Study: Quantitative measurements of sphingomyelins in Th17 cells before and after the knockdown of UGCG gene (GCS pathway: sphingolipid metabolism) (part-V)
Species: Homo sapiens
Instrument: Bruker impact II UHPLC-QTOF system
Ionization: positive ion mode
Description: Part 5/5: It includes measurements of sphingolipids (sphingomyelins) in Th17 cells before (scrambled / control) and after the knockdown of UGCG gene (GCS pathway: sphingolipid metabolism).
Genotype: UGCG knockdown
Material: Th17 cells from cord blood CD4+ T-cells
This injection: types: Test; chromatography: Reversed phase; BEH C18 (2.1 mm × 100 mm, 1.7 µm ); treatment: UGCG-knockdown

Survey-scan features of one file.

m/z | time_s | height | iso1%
825.535 | 394 | 9.0e2 | -
837.573 | 394 | 7.8e2 | -
624.232 | 394 | 4.7e3 | 56
782.508 | 394 | 3.2e3 | 59
810.556 | 394 | 2.7e3 | 56
534.521 | 394 | 2.0e3 | 47
691.488 | 394 | 1.9e3 | 60
574.513 | 394 | 1.2e3 | -
220.892 | 394 | 8.6e2 | -
549.484 | 395 | 3.4e3 | 37
629.416 | 395 | 1.9e3 | 38
239.887 | 395 | 7.9e2 | -
894.516 | 395 | 7.8e2 | -
626.531 | 395 | 4.2e3 | 52
285.240 | 395 | 2.0e3 | -
311.255 | 395 | 1.3e3 | -
567.495 | 395 | 9.9e2 | -
569.496 | 395 | 8.6e2 | -
858.501 | 395 | 8.3e2 | -
841.569 | 395 | 8.2e2 | -
541.480 | 395 | 7.4e2 | -
523.469 | 396 | 5.3e3 | 44
745.617 | 396 | 5.0e3 | -
803.658 | 396 | 1.2e3 | 45
834.536 | 396 | 1.1e3 | -
700.566 | 396 | 1.1e3 | -
270.313 | 396 | 1.1e3 | -
908.727 | 396 | 9.4e2 | -
1147.313 | 396 | 9.1e2 | 108
439.379 | 396 | 8.3e2 | -
615.491 | 396 | 5.1e3 | 37
657.482 | 396 | 3.9e3 | 49
818.562 | 396 | 3.7e3 | 57
740.496 | 396 | 2.3e3 | 39
641.508 | 396 | 1.9e3 | 61
636.552 | 396 | 1.8e3 | 58
339.286 | 396 | 1.1e3 | -
671.429 | 396 | 8.9e2 | -
802.416 | 396 | 8.7e2 | -
762.477 | 396 | 8.2e2 | -
